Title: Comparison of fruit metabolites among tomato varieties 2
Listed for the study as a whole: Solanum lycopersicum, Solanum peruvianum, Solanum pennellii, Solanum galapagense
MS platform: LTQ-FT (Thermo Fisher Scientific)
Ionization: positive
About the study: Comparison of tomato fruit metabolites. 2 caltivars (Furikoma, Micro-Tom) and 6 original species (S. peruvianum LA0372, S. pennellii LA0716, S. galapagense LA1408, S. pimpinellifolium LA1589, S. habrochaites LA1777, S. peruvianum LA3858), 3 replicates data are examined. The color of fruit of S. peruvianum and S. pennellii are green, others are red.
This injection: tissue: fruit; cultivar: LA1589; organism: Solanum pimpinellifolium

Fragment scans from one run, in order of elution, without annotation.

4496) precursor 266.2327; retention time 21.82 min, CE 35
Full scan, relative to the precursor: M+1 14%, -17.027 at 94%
msms = [(136.156, 14), (137.948, 32), (160.196, 14), (166.062, 118), (167.038, 73), (168.089, 13), (174.064, 133), (189.032, 14), (195.141, 19), (202.009, 536), (203.156, 24), (207.126, 28), (209.056, 11), (224.160, 12), (230.034, 27), (238.071, 999), (239.132, 59), (248.167, 114), (249.184, 487), (249.988, 24), (251.033, 36), (256.958, 54), (257.930, 41)]

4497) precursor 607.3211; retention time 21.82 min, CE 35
msms = [(308.257, 32), (363.203, 86), (364.006, 18), (395.262, 999), (396.244, 115), (416.398, 25), (445.050, 15), (525.653, 12), (575.288, 23), (576.159, 13), (578.610, 17), (589.220, 26), (591.286, 12)]

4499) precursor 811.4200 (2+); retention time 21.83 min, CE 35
msms = [(308.290, 19), (456.161, 13), (457.122, 11), (538.265, 14), (555.245, 15), (666.230, 105), (667.009, 33), (679.820, 94), (680.496, 458), (681.407, 43), (722.862, 115), (723.484, 39), (728.116, 33), (736.905, 999), (737.995, 43), (779.746, 11), (788.451, 200), (793.684, 88), (794.612, 18), (801.813, 11), (802.542, 20), (994.374, 25), (995.495, 29), (1065.410, 46), (1066.429, 68), (1067.304, 17), (1136.539, 11), (1137.621, 15), (1164.470, 75), (1165.479, 152), (1166.432, 58), (1167.451, 12), (1221.527, 27), (1222.519, 77), (1223.681, 37), (1359.635, 17)]

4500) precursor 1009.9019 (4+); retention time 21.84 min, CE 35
msms = [(950.188, 136), (964.734, 112), (967.103, 88), (969.082, 391), (971.777, 179), (973.013, 77), (973.779, 310), (976.295, 385), (980.558, 310), (981.543, 88), (985.101, 88), (989.787, 111), (991.834, 127), (992.512, 112), (993.902, 205), (1134.834, 95), (1158.849, 78), (1161.837, 138), (1167.668, 191), (1168.579, 81), (1173.854, 549), (1195.415, 141), (1201.025, 250), (1201.931, 127), (1206.019, 106), (1211.615, 74), (1212.287, 409), (1214.848, 100), (1220.632, 332), (1252.924, 146), (1265.950, 75), (1266.839, 92), (1295.194, 143), (1301.245, 376), (1307.309, 999), (1313.257, 72)]

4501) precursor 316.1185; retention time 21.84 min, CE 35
msms = [(137.051, 246), (145.144, 20), (154.107, 403), (163.012, 999), (227.037, 17)]

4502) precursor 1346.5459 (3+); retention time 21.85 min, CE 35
msms = [(1057.979, 46), (1125.595, 30), (1128.792, 57), (1134.823, 143), (1144.714, 32), (1152.855, 77), (1159.083, 47), (1161.900, 75), (1164.434, 30), (1167.784, 245), (1168.576, 71), (1173.828, 999), (1189.468, 38), (1229.989, 31), (1246.995, 67), (1260.408, 37), (1291.946, 89), (1292.916, 63), (1297.701, 37), (1301.208, 77), (1301.852, 67), (1307.269, 290), (1313.138, 77), (1325.460, 36), (1328.031, 33), (1330.265, 75), (1331.156, 39), (1543.456, 46), (1644.287, 40), (1645.655, 36), (1654.044, 40), (1661.868, 66), (1701.910, 37), (1760.234, 49), (1760.982, 35), (1829.858, 31)]

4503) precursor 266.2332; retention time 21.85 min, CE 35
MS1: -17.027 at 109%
msms = [(136.177, 14), (138.147, 11), (166.185, 67), (167.064, 76), (174.002, 37), (174.985, 27), (195.106, 12), (197.042, 16), (201.990, 600), (203.063, 29), (206.115, 12), (209.232, 12), (222.210, 18), (222.988, 22), (225.069, 11), (237.953, 999), (238.998, 36), (249.059, 113), (251.008, 18), (257.715, 26)]

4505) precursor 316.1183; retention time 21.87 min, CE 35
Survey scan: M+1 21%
msms = [(137.168, 273), (145.037, 24), (154.039, 382), (163.082, 999), (227.206, 12)]

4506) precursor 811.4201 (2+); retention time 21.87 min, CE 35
msms = [(308.225, 20), (439.231, 15), (456.214, 18), (457.242, 13), (538.369, 20), (658.611, 13), (666.288, 127), (666.971, 30), (680.354, 574), (681.368, 29), (722.880, 123), (723.558, 27), (728.128, 54), (728.949, 15), (736.782, 999), (737.504, 330), (780.560, 16), (788.301, 146), (789.116, 79), (793.665, 97), (794.504, 23), (801.809, 37), (802.430, 23), (994.406, 28), (995.461, 47), (1065.509, 45), (1066.440, 55), (1067.478, 32), (1137.521, 15), (1164.537, 77), (1165.532, 160), (1166.518, 49), (1221.549, 28), (1222.511, 86), (1223.488, 39), (1224.508, 13)]

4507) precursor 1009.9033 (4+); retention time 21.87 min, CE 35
msms = [(950.177, 100), (964.499, 95), (965.130, 78), (969.390, 209), (971.485, 109), (972.184, 81), (973.090, 119), (973.829, 396), (976.116, 238), (976.909, 92), (980.684, 547), (987.424, 95), (989.748, 146), (991.773, 137), (994.273, 145), (1128.834, 78), (1134.735, 93), (1164.443, 90), (1167.866, 404), (1173.795, 690), (1195.500, 133), (1201.465, 309), (1205.960, 130), (1206.599, 147), (1212.125, 390), (1214.697, 181), (1220.551, 498), (1254.760, 108), (1260.342, 90), (1261.126, 76), (1266.837, 161), (1295.255, 137), (1297.336, 109), (1301.292, 473), (1307.272, 999), (1312.838, 121)]

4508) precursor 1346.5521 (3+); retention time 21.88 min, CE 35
msms = [(1074.463, 96), (1122.902, 84), (1125.497, 115), (1128.887, 87), (1134.808, 355), (1135.521, 141), (1153.292, 126), (1155.672, 77), (1158.907, 180), (1161.684, 223), (1162.519, 85), (1167.722, 477), (1168.613, 83), (1173.608, 999), (1174.230, 585), (1261.393, 69), (1262.434, 86), (1291.625, 112), (1292.523, 88), (1295.265, 99), (1297.596, 255), (1298.494, 108), (1301.129, 285), (1301.956, 102), (1307.352, 165), (1308.368, 71), (1312.931, 85), (1319.759, 80), (1325.104, 315), (1326.099, 70), (1328.402, 155), (1331.125, 83), (1662.270, 86), (1751.802, 108), (1760.290, 197), (1792.832, 103)]

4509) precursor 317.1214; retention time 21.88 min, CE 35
msms = [(137.063, 243), (138.100, 224), (144.982, 21), (146.015, 16), (154.066, 362), (155.090, 371), (163.065, 999), (164.091, 933), (192.106, 10), (228.129, 24), (289.199, 11), (299.240, 14)]
